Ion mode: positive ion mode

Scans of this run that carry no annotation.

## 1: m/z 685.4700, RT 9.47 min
72.084 / 8, 86.101 / 50, 154.166 / 10, 155.126 / 4, 183.119 / 5, 185.173 / 7, 187.116 / 5, 199.188 / 100,
200.188 / 7, 201.132 / 41, 202.137 / 4, 213.166 / 9, 215.113 / 7, 227.184 / 52, 228.189 / 4, 229.127 / 21,
230.127 / 3, 245.191 / 5, 253.235 / 7, 256.212 / 5, 267.256 / 6, 293.159 / 3, 295.245 / 4, 296.205 / 5,
297.194 / 6, 325.192 / 3, 328.192 / 17, 342.221 / 10, 344.224 / 3, 441.284 / 9

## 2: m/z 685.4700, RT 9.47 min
72.084 / 7, 80.048 / 3, 86.101 / 73, 143.124 / 5, 154.165 / 10, 183.116 / 10, 185.173 / 27, 187.113 / 4,
199.188 / 100, 200.193 / 12, 201.129 / 64, 202.133 / 6, 203.135 / 4, 213.160 / 20, 215.103 / 4, 215.116 / 6,
227.183 / 43, 228.186 / 9, 229.126 / 10, 240.143 / 6, 245.203 / 7, 279.172 / 7, 281.236 / 6, 295.254 / 3,
296.209 / 5, 328.196 / 29, 329.206 / 5, 342.208 / 15, 395.275 / 8, 414.277 / 3, 510.355 / 5

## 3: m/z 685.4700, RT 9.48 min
72.082 / 3, 84.050 / 4, 86.101 / 68, 87.098 / 3, 96.082 / 4, 141.112 / 4, 154.164 / 15, 156.108 / 5,
183.118 / 5, 185.179 / 18, 187.116 / 7, 197.126 / 4, 199.188 / 100, 200.194 / 17, 201.128 / 66, 213.170 / 10,
215.111 / 10, 226.973 / 5, 227.184 / 61, 229.124 / 18, 229.136 / 5, 245.199 / 3, 267.250 / 19, 282.186 / 7,
283.179 / 4, 296.204 / 6, 299.206 / 4, 325.190 / 4, 328.195 / 42, 342.205 / 6, 360.232 / 7, 376.071 / 4,
396.269 / 4, 413.286 / 5, 416.068 / 4, 441.286 / 4

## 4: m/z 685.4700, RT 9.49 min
86.100 / 83, 87.101 / 7, 87.108 / 3, 121.019 / 7, 132.104 / 7, 154.164 / 10, 161.140 / 4, 171.084 / 4,
183.119 / 11, 199.187 / 100, 200.192 / 15, 201.080 / 5, 201.133 / 58, 202.133 / 5, 213.170 / 10, 215.111 / 18,
215.197 / 4, 227.185 / 55, 228.184 / 8, 228.226 / 4, 229.125 / 34, 245.201 / 12, 246.193 / 6, 253.237 / 8,
270.186 / 3, 297.200 / 6, 326.258 / 4, 326.325 / 4, 328.197 / 49, 330.172 / 18, 395.286 / 4, 411.841 / 8,
424.275 / 3, 441.283 / 3, 530.528 / 3

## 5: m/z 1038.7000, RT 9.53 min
86.101 / 63, 199.189 / 72, 200.180 / 19, 201.130 / 56, 217.144 / 28, 227.182 / 88, 229.125 / 38, 245.140 / 25,
245.195 / 57, 283.211 / 23, 312.165 / 35, 324.263 / 19, 328.197 / 17, 328.234 / 20, 330.177 / 85, 338.244 / 42,
342.213 / 21, 352.258 / 100, 353.261 / 26, 356.254 / 28, 370.269 / 83, 397.259 / 41, 398.254 / 16, 415.267 / 20,
425.252 / 43, 443.264 / 85, 444.266 / 17, 459.240 / 25, 465.343 / 30, 483.357 / 45, 528.350 / 17, 538.344 / 22,
556.350 / 25, 669.443 / 18, 687.449 / 66, 688.450 / 18

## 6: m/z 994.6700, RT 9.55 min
86.101 / 36, 183.120 / 9, 185.172 / 11, 199.188 / 47, 201.131 / 35, 213.167 / 8, 227.183 / 66, 228.187 / 8,
229.127 / 26, 231.177 / 7, 245.193 / 9, 255.180 / 7, 269.196 / 8, 283.173 / 8, 283.210 / 9, 296.206 / 10,
310.210 / 39, 311.209 / 9, 324.227 / 35, 326.256 / 8, 328.207 / 95, 342.211 / 24, 342.236 / 38, 395.281 / 19,
396.263 / 9, 413.295 / 11, 423.290 / 27, 437.315 / 16, 441.295 / 100, 442.302 / 13, 455.320 / 32, 526.392 / 10,
536.380 / 8, 554.388 / 23, 671.454 / 9, 685.462 / 8

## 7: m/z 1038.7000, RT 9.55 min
86.101 / 98, 130.055 / 17, 199.188 / 81, 201.129 / 51, 215.148 / 28, 217.088 / 21, 217.145 / 20, 227.183 / 81,
229.127 / 56, 243.143 / 18, 245.196 / 59, 283.209 / 20, 296.203 / 19, 312.165 / 34, 324.265 / 16, 328.191 / 16,
328.235 / 31, 330.177 / 83, 338.241 / 34, 342.213 / 29, 352.259 / 100, 356.254 / 39, 370.271 / 92, 397.256 / 46,
415.269 / 18, 425.253 / 31, 443.266 / 85, 459.240 / 16, 461.277 / 18, 465.345 / 39, 483.358 / 42, 511.327 / 23,
556.347 / 23, 574.356 / 25, 669.440 / 21, 687.446 / 60

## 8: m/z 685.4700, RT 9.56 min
72.084 / 9, 86.100 / 46, 132.108 / 5, 141.105 / 4, 154.166 / 6, 183.115 / 4, 185.175 / 6, 186.172 / 3,
187.117 / 4, 199.188 / 100, 200.189 / 11, 201.131 / 45, 213.164 / 6, 215.110 / 3, 227.183 / 34, 228.190 / 7,
229.125 / 15, 245.194 / 11, 267.249 / 5, 326.262 / 5, 328.189 / 20, 329.201 / 5, 343.213 / 3, 394.317 / 4,
522.399 / 3

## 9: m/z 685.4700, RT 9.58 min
86.101 / 61, 87.101 / 5, 140.140 / 4, 183.117 / 11, 185.172 / 14, 186.175 / 3, 199.188 / 100, 200.189 / 3,
201.130 / 41, 213.169 / 5, 215.111 / 11, 227.183 / 48, 228.185 / 9, 229.128 / 13, 229.179 / 4, 230.128 / 3,
245.198 / 15, 267.254 / 10, 279.183 / 3, 281.227 / 6, 282.194 / 4, 295.245 / 6, 296.206 / 9, 296.252 / 4,
314.227 / 3, 326.256 / 8, 328.200 / 22, 342.205 / 5, 395.280 / 7, 427.307 / 3, 441.290 / 4

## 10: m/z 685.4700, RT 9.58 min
72.085 / 5, 86.101 / 67, 87.103 / 7, 132.107 / 5, 154.165 / 5, 183.121 / 5, 185.174 / 14, 199.187 / 100,
200.189 / 10, 201.130 / 53, 202.133 / 8, 213.169 / 5, 215.110 / 7, 227.184 / 42, 228.185 / 9, 229.127 / 19,
245.196 / 7, 255.177 / 6, 267.249 / 8, 296.205 / 13, 296.227 / 5, 328.197 / 20, 328.214 / 8, 342.217 / 5,
343.372 / 4, 395.282 / 5, 441.288 / 6

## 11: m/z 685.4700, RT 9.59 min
86.100 / 84, 169.101 / 5, 178.176 / 4, 183.118 / 13, 185.171 / 17, 199.188 / 100, 200.190 / 20, 201.130 / 55,
201.150 / 5, 213.171 / 4, 215.112 / 11, 224.989 / 5, 227.185 / 51, 227.232 / 3, 229.126 / 24, 232.077 / 3,
245.197 / 6, 253.236 / 4, 267.253 / 4, 296.208 / 9, 297.203 / 4, 328.195 / 18, 344.224 / 3, 395.278 / 6,
396.267 / 4, 441.286 / 7, 556.126 / 7, 572.369 / 3

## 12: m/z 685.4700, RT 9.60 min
86.101 / 69, 87.106 / 4, 121.105 / 3, 132.104 / 4, 154.169 / 10, 183.119 / 9, 185.172 / 18, 187.113 / 6,
199.188 / 100, 200.191 / 12, 201.132 / 61, 202.134 / 6, 213.171 / 10, 215.109 / 10, 227.184 / 62, 229.127 / 18,
232.084 / 7, 239.011 / 4, 245.197 / 7, 253.236 / 4, 267.250 / 10, 280.172 / 3, 297.209 / 4, 314.222 / 4,
324.206 / 4, 328.195 / 26, 328.249 / 4, 342.213 / 11, 370.030 / 6, 395.281 / 4, 396.295 / 5, 413.297 / 4,
437.306 / 10, 441.286 / 4, 473.052 / 4, 509.340 / 6

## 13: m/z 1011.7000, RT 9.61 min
86.101 / 71, 87.104 / 12, 183.119 / 12, 199.188 / 63, 200.188 / 35, 201.131 / 52, 202.133 / 17, 227.184 / 78,
228.187 / 35, 229.126 / 36, 245.194 / 18, 283.209 / 16, 296.239 / 14, 324.227 / 70, 325.229 / 62, 326.238 / 25,
328.197 / 45, 329.200 / 28, 342.231 / 100, 343.235 / 77, 344.239 / 25, 395.278 / 12, 396.277 / 19, 437.313 / 23,
438.317 / 32, 439.319 / 15, 441.284 / 29, 442.287 / 37, 443.292 / 18, 455.323 / 34, 456.326 / 48, 457.329 / 26,
569.412 / 20, 570.418 / 15, 686.474 / 17, 687.477 / 16

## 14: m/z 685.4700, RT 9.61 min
72.085 / 7, 86.101 / 83, 132.107 / 7, 139.090 / 3, 141.106 / 3, 154.165 / 9, 166.089 / 4, 169.097 / 4,
183.122 / 13, 185.170 / 20, 186.173 / 5, 187.113 / 4, 199.187 / 100, 200.177 / 5, 200.184 / 3, 200.194 / 6,
201.129 / 69, 213.172 / 5, 215.106 / 8, 227.186 / 49, 228.187 / 4, 229.128 / 20, 232.093 / 3, 245.191 / 3,
267.257 / 4, 282.191 / 9, 295.244 / 5, 296.205 / 11, 296.247 / 4, 314.229 / 3, 328.201 / 22, 342.218 / 21,
441.287 / 7, 554.375 / 3, 620.945 / 10

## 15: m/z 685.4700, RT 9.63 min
86.101 / 63, 154.166 / 8, 183.119 / 11, 185.169 / 8, 187.113 / 4, 199.188 / 100, 200.194 / 10, 201.130 / 61,
204.089 / 4, 213.169 / 7, 215.108 / 5, 227.184 / 50, 228.182 / 7, 229.124 / 15, 230.123 / 3, 232.084 / 11,
245.197 / 7, 253.234 / 3, 268.247 / 5, 279.184 / 3, 295.247 / 4, 296.203 / 9, 326.256 / 5, 328.192 / 14,
329.205 / 4, 342.211 / 15, 368.272 / 4, 392.098 / 5, 395.273 / 15, 396.296 / 3, 413.295 / 6, 441.285 / 10,
503.337 / 4, 649.445 / 3

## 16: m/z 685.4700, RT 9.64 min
73.054 / 4, 84.050 / 4, 86.101 / 43, 102.062 / 4, 132.112 / 5, 140.150 / 5, 143.122 / 3, 154.170 / 8,
169.107 / 7, 171.186 / 5, 183.118 / 17, 185.173 / 25, 199.187 / 100, 200.192 / 8, 201.132 / 48, 211.191 / 3,
213.166 / 9, 215.110 / 11, 216.128 / 3, 227.184 / 55, 229.128 / 11, 230.129 / 4, 232.085 / 3, 233.091 / 4,
245.196 / 7, 267.255 / 12, 270.127 / 4, 296.216 / 4, 313.282 / 4, 326.271 / 7, 328.181 / 4, 328.198 / 22,
342.210 / 3, 395.293 / 4, 455.299 / 5, 456.307 / 4

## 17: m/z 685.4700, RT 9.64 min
72.083 / 5, 86.101 / 78, 112.116 / 4, 137.014 / 4, 154.165 / 4, 156.111 / 8, 170.126 / 4, 183.119 / 12,
185.173 / 12, 187.104 / 4, 199.187 / 100, 200.189 / 10, 201.129 / 57, 213.164 / 12, 215.111 / 20, 225.918 / 12,
227.182 / 80, 229.129 / 10, 243.204 / 5, 245.197 / 5, 253.234 / 7, 267.243 / 7, 283.215 / 4, 295.247 / 4,
296.194 / 4, 297.196 / 5, 298.147 / 4, 325.187 / 5, 328.195 / 26, 328.738 / 4, 342.208 / 10, 342.247 / 8,
409.336 / 6, 441.278 / 15, 442.289 / 7, 642.181 / 4

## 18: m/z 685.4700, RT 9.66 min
86.101 / 69, 87.105 / 6, 136.116 / 6, 138.096 / 5, 155.128 / 9, 169.109 / 7, 181.113 / 7, 183.122 / 7,
185.169 / 18, 187.115 / 7, 199.189 / 100, 200.190 / 30, 201.131 / 44, 204.088 / 5, 213.173 / 10, 215.106 / 14,
215.156 / 5, 227.188 / 34, 228.189 / 13, 229.129 / 24, 232.082 / 11, 253.236 / 6, 267.250 / 13, 314.218 / 6,
327.253 / 7, 328.196 / 6, 342.216 / 13, 343.221 / 7, 354.760 / 5, 390.073 / 7, 392.055 / 5, 395.277 / 9,
441.279 / 9, 467.336 / 9, 505.165 / 9, 605.446 / 6

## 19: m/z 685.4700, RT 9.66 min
86.101 / 79, 121.016 / 8, 123.028 / 7, 145.107 / 11, 149.096 / 6, 154.163 / 16, 171.183 / 7, 183.121 / 9,
185.173 / 28, 187.113 / 15, 199.186 / 100, 200.153 / 5, 200.194 / 25, 201.132 / 76, 213.167 / 10, 214.168 / 7,
215.114 / 6, 227.184 / 55, 228.193 / 13, 229.120 / 21, 239.106 / 7, 239.173 / 6, 245.186 / 7, 253.231 / 17,
255.317 / 5, 302.314 / 5, 325.216 / 14, 328.198 / 46, 342.219 / 12, 390.076 / 4, 394.331 / 4, 406.109 / 5,
413.291 / 5, 441.283 / 14, 454.088 / 5, 472.035 / 5

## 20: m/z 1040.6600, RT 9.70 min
84.048 / 10, 86.101 / 27, 104.057 / 19, 130.054 / 9, 172.121 / 12, 201.131 / 41, 209.197 / 10, 217.144 / 96,
226.223 / 9, 229.127 / 24, 245.141 / 78, 245.195 / 16, 283.173 / 9, 310.249 / 13, 328.197 / 47, 338.243 / 100,
339.247 / 13, 342.214 / 9, 344.212 / 16, 356.254 / 96, 357.256 / 13, 360.170 / 24, 360.219 / 10, 413.234 / 11,
441.229 / 9, 459.242 / 52, 460.242 / 9, 469.288 / 23, 469.341 / 13, 471.286 / 9, 473.258 / 11, 487.300 / 37,
582.377 / 9, 600.384 / 24, 703.427 / 25, 704.429 / 10

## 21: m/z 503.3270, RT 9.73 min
72.085 / 5, 84.049 / 25, 86.101 / 100, 95.091 / 6, 97.106 / 5, 102.060 / 14, 121.107 / 3, 130.056 / 8,
132.108 / 3, 154.164 / 11, 156.109 / 5, 183.122 / 6, 195.178 / 4, 199.187 / 28, 201.131 / 20, 202.138 / 3,
209.195 / 6, 213.169 / 3, 227.183 / 13, 229.127 / 8, 245.186 / 3, 267.255 / 6, 296.213 / 4, 314.177 / 5,
324.222 / 3, 328.197 / 3, 342.206 / 3, 342.237 / 4, 485.317 / 3, 503.330 / 12

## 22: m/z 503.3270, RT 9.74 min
72.084 / 4, 84.049 / 26, 85.031 / 4, 86.101 / 100, 87.105 / 6, 93.074 / 3, 95.091 / 5, 97.106 / 4,
102.060 / 18, 130.056 / 5, 132.109 / 3, 141.105 / 4, 154.162 / 8, 155.086 / 4, 155.125 / 4, 170.124 / 5,
171.159 / 4, 183.118 / 9, 185.171 / 4, 195.181 / 4, 199.150 / 3, 199.187 / 30, 200.191 / 3, 201.131 / 29,
202.133 / 6, 212.210 / 4, 227.184 / 11, 229.125 / 6, 267.257 / 7, 296.230 / 4, 314.186 / 4, 328.198 / 4,
342.236 / 5, 389.263 / 5, 503.330 / 15

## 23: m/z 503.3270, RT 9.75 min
84.049 / 28, 86.101 / 100, 87.105 / 5, 102.059 / 11, 121.108 / 3, 130.056 / 6, 141.108 / 4, 154.165 / 10,
170.124 / 4, 171.153 / 4, 183.120 / 8, 185.170 / 4, 199.152 / 4, 199.188 / 25, 201.131 / 22, 209.199 / 3,
226.225 / 4, 227.184 / 7, 229.128 / 4, 267.250 / 4, 314.180 / 6, 441.334 / 4, 503.329 / 8

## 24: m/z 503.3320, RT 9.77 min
84.049 / 29, 86.101 / 100, 87.104 / 4, 93.075 / 4, 95.090 / 4, 102.059 / 18, 130.056 / 5, 132.102 / 5,
135.123 / 3, 154.164 / 12, 155.125 / 3, 156.107 / 3, 171.159 / 6, 183.120 / 4, 185.174 / 4, 199.189 / 30,
200.180 / 3, 201.132 / 34, 202.132 / 3, 209.200 / 6, 226.224 / 3, 227.183 / 11, 229.128 / 6, 267.259 / 3,
310.237 / 3, 338.243 / 7, 356.251 / 4

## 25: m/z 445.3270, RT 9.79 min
79.058 / 26, 91.058 / 100, 93.074 / 43, 95.090 / 34, 105.074 / 96, 107.090 / 41, 115.055 / 26, 117.077 / 51,
119.092 / 49, 121.107 / 18, 129.076 / 41, 131.088 / 54, 133.108 / 45, 142.082 / 23, 143.090 / 54, 145.108 / 83,
147.124 / 18, 155.090 / 42, 156.097 / 18, 157.107 / 41, 159.123 / 22, 167.090 / 21, 169.107 / 44, 171.125 / 21,
179.093 / 17, 181.109 / 35, 183.124 / 39, 185.140 / 40, 195.123 / 25, 197.139 / 20, 207.122 / 37, 209.140 / 25,
211.159 / 28, 223.157 / 20, 235.154 / 22, 249.175 / 17

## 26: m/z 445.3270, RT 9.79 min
77.044 / 29, 79.058 / 25, 91.059 / 100, 93.073 / 52, 95.092 / 22, 105.074 / 66, 107.091 / 42, 117.076 / 39,
119.091 / 86, 121.105 / 33, 129.078 / 42, 131.091 / 76, 133.109 / 40, 142.084 / 27, 143.092 / 88, 145.107 / 76,
147.120 / 33, 155.090 / 39, 157.109 / 53, 159.122 / 38, 167.094 / 24, 169.107 / 49, 171.126 / 39, 173.137 / 25,
181.104 / 41, 182.115 / 28, 183.122 / 35, 185.141 / 35, 195.124 / 30, 197.138 / 43, 199.155 / 25, 207.126 / 23,
209.139 / 38, 233.142 / 22, 247.158 / 23, 249.175 / 25

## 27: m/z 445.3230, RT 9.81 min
81.074 / 26, 91.058 / 97, 93.075 / 100, 95.088 / 57, 105.074 / 99, 107.090 / 40, 117.072 / 51, 119.090 / 85,
129.075 / 37, 130.080 / 27, 131.091 / 70, 133.106 / 32, 141.074 / 35, 142.084 / 25, 143.090 / 78, 145.107 / 84,
147.122 / 21, 155.091 / 50, 157.108 / 88, 159.125 / 48, 169.109 / 44, 171.123 / 41, 173.140 / 17, 181.105 / 41,
183.124 / 33, 184.129 / 21, 185.141 / 42, 195.123 / 38, 197.139 / 42, 208.133 / 22, 209.140 / 36, 211.154 / 21,
223.155 / 28, 225.177 / 20, 237.174 / 21, 249.170 / 22

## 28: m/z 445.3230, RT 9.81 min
77.042 / 22, 79.059 / 29, 91.059 / 69, 93.074 / 61, 95.091 / 46, 105.075 / 49, 107.090 / 64, 117.075 / 44,
119.091 / 65, 121.106 / 24, 128.068 / 26, 129.074 / 59, 131.090 / 100, 133.108 / 38, 141.077 / 22, 143.091 / 100,
145.106 / 76, 155.093 / 40, 156.098 / 32, 157.106 / 41, 159.122 / 56, 167.089 / 42, 169.108 / 52, 171.124 / 54,
172.125 / 26, 173.139 / 22, 181.107 / 36, 183.126 / 45, 185.138 / 35, 195.124 / 55, 197.140 / 30, 198.145 / 23,
209.142 / 22, 221.143 / 22, 223.159 / 37, 275.193 / 21

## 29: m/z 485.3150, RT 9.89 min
84.088 / 5, 86.102 / 6, 108.006 / 4, 117.075 / 5, 119.088 / 5, 130.081 / 5, 132.101 / 4, 167.122 / 9,
169.983 / 13, 185.101 / 6, 221.994 / 4, 247.144 / 10, 250.945 / 15, 252.975 / 6, 256.239 / 4, 265.969 / 6,
291.973 / 11, 292.011 / 8, 292.985 / 40, 293.971 / 4, 293.986 / 21, 297.058 / 19, 305.991 / 37, 306.996 / 9,
320.007 / 7, 326.063 / 5, 334.023 / 11, 348.079 / 13, 359.043 / 15, 369.120 / 4, 376.074 / 100, 377.072 / 26,
378.083 / 7, 381.244 / 6, 416.842 / 5, 441.313 / 5

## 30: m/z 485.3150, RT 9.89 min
91.059 / 6, 125.013 / 4, 135.125 / 9, 141.986 / 7, 149.151 / 4, 168.973 / 12, 169.985 / 12, 206.986 / 5,
218.977 / 6, 220.982 / 4, 232.007 / 6, 251.963 / 12, 252.967 / 18, 255.203 / 5, 260.169 / 4, 267.978 / 5,
275.972 / 7, 277.997 / 6, 291.971 / 16, 292.986 / 38, 293.989 / 22, 294.977 / 10, 305.994 / 36, 306.988 / 5,
307.137 / 5, 319.988 / 9, 320.003 / 9, 320.013 / 8, 321.016 / 7, 329.960 / 4, 334.029 / 8, 348.072 / 5,
376.072 / 100, 377.058 / 12, 377.076 / 35, 378.071 / 27

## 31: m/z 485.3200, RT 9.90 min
93.069 / 4, 169.982 / 4, 220.986 / 12, 222.954 / 3, 223.965 / 4, 251.956 / 11, 252.966 / 5, 262.970 / 5,
263.981 / 3, 279.978 / 4, 291.977 / 16, 292.983 / 34, 293.967 / 5, 293.991 / 15, 294.985 / 8, 295.987 / 4,
305.993 / 32, 306.998 / 4, 320.009 / 11, 334.028 / 14, 336.028 / 3, 338.846 / 4, 376.069 / 100, 377.074 / 21,
378.068 / 10, 485.318 / 3

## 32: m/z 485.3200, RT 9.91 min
88.955 / 6, 130.057 / 4, 140.041 / 3, 178.977 / 4, 191.977 / 5, 209.122 / 8, 220.992 / 4, 224.965 / 3,
251.954 / 8, 252.966 / 10, 291.978 / 7, 292.982 / 43, 293.986 / 16, 294.986 / 4, 295.989 / 4, 305.992 / 29,
320.009 / 11, 334.025 / 8, 359.042 / 4, 376.072 / 100, 377.075 / 20, 378.070 / 12

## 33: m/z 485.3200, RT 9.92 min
108.084 / 5, 141.984 / 3, 169.981 / 3, 206.997 / 8, 209.121 / 3, 220.011 / 4, 223.960 / 3, 251.957 / 9,
252.961 / 7, 255.234 / 4, 291.979 / 14, 292.983 / 39, 293.991 / 17, 294.983 / 4, 305.992 / 25, 306.997 / 6,
307.982 / 4, 320.011 / 7, 321.997 / 4, 334.027 / 7, 335.021 / 3, 348.077 / 4, 376.073 / 100, 377.075 / 20,
378.054 / 10, 378.083 / 4

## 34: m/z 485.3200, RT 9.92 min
108.089 / 3, 139.970 / 3, 169.980 / 3, 222.955 / 6, 250.950 / 4, 251.954 / 10, 252.967 / 15, 291.975 / 19,
292.983 / 45, 293.991 / 15, 294.979 / 5, 305.992 / 28, 320.010 / 10, 334.026 / 6, 359.049 / 5, 374.274 / 4,
376.072 / 100, 377.076 / 22, 378.069 / 15

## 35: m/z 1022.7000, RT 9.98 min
86.100 / 31, 130.054 / 7, 199.188 / 46, 201.130 / 24, 212.208 / 7, 227.182 / 51, 229.126 / 30, 245.194 / 15,
267.247 / 6, 283.211 / 7, 295.248 / 9, 296.208 / 7, 297.198 / 7, 324.225 / 36, 325.227 / 9, 338.243 / 22,
340.267 / 7, 342.225 / 100, 343.215 / 12, 409.299 / 16, 427.314 / 7, 437.311 / 23, 438.316 / 6, 441.286 / 11,
451.329 / 12, 455.314 / 65, 456.313 / 13, 523.376 / 6, 540.400 / 11, 550.398 / 6, 568.407 / 21, 569.407 / 7,
586.390 / 8, 665.427 / 5, 699.476 / 9, 700.504 / 6

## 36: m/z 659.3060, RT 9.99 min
86.099 / 11, 124.113 / 5, 136.074 / 8, 167.072 / 6, 199.189 / 10, 201.129 / 8, 221.132 / 17, 224.084 / 9,
227.179 / 11, 252.148 / 5, 261.875 / 7, 265.125 / 15, 266.144 / 6, 267.239 / 16, 272.310 / 6, 291.225 / 8,
301.168 / 8, 335.314 / 6, 336.220 / 16, 337.230 / 15, 373.338 / 6, 384.318 / 5, 407.081 / 7, 430.095 / 11,
430.126 / 6, 441.313 / 10, 447.162 / 10, 448.264 / 5, 485.314 / 37, 486.336 / 8, 509.158 / 8, 521.067 / 5,
524.059 / 6, 626.254 / 7, 642.337 / 8, 659.306 / 100

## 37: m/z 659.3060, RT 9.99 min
86.101 / 7, 113.057 / 4, 119.093 / 3, 157.073 / 4, 157.105 / 4, 185.181 / 3, 187.085 / 4, 197.152 / 3,
198.139 / 3, 199.185 / 8, 201.134 / 10, 224.087 / 9, 226.125 / 3, 291.209 / 4, 305.152 / 4, 336.218 / 20,
336.351 / 4, 337.220 / 3, 377.071 / 4, 384.180 / 4, 387.054 / 4, 390.087 / 7, 391.085 / 6, 406.119 / 3,
407.182 / 4, 419.164 / 9, 430.073 / 5, 454.036 / 3, 478.016 / 4, 485.316 / 14, 506.046 / 4, 529.353 / 3,
558.083 / 3, 570.428 / 8, 638.938 / 3, 659.305 / 100

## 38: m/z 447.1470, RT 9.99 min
91.059 / 4, 93.074 / 3, 131.093 / 4, 133.107 / 3, 141.984 / 5, 142.037 / 4, 169.978 / 4, 207.000 / 4,
220.991 / 6, 222.955 / 4, 224.968 / 6, 250.948 / 3, 251.957 / 6, 252.964 / 10, 291.978 / 10, 292.984 / 38,
293.990 / 14, 295.981 / 4, 305.992 / 35, 306.997 / 10, 307.992 / 5, 320.008 / 15, 321.006 / 3, 327.047 / 3,
334.022 / 22, 348.043 / 10, 349.047 / 4, 364.108 / 17, 388.102 / 4, 390.088 / 100, 391.090 / 20, 392.085 / 11,
406.123 / 17, 413.159 / 8, 447.141 / 4

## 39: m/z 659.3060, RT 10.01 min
86.101 / 9, 87.106 / 2, 88.082 / 2, 105.076 / 4, 109.103 / 2, 131.092 / 2, 147.121 / 3, 149.101 / 2,
155.122 / 2, 157.105 / 5, 179.084 / 2, 185.002 / 2, 224.111 / 2, 226.131 / 2, 265.126 / 4, 286.163 / 2,
295.204 / 3, 298.007 / 2, 300.157 / 3, 321.285 / 2, 324.154 / 3, 336.209 / 3, 336.226 / 18, 337.228 / 4,
368.054 / 3, 390.088 / 4, 391.093 / 2, 391.175 / 4, 406.121 / 3, 427.149 / 2, 443.109 / 3, 485.308 / 8,
519.033 / 2, 613.497 / 4, 622.538 / 3, 659.309 / 100

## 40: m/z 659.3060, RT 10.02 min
86.100 / 5, 119.089 / 3, 144.071 / 2, 144.085 / 3, 168.052 / 4, 183.115 / 3, 215.119 / 3, 224.091 / 2,
227.178 / 4, 233.168 / 2, 237.168 / 3, 239.051 / 2, 249.029 / 4, 265.127 / 6, 272.266 / 2, 292.311 / 3,
297.178 / 3, 311.176 / 2, 336.216 / 13, 367.256 / 4, 379.229 / 2, 391.097 / 4, 391.183 / 3, 425.279 / 3,
437.249 / 2, 473.149 / 3, 487.126 / 2, 509.174 / 4, 525.193 / 4, 527.343 / 3, 541.176 / 3, 542.208 / 2,
560.122 / 4, 581.308 / 3, 616.151 / 2, 659.304 / 100
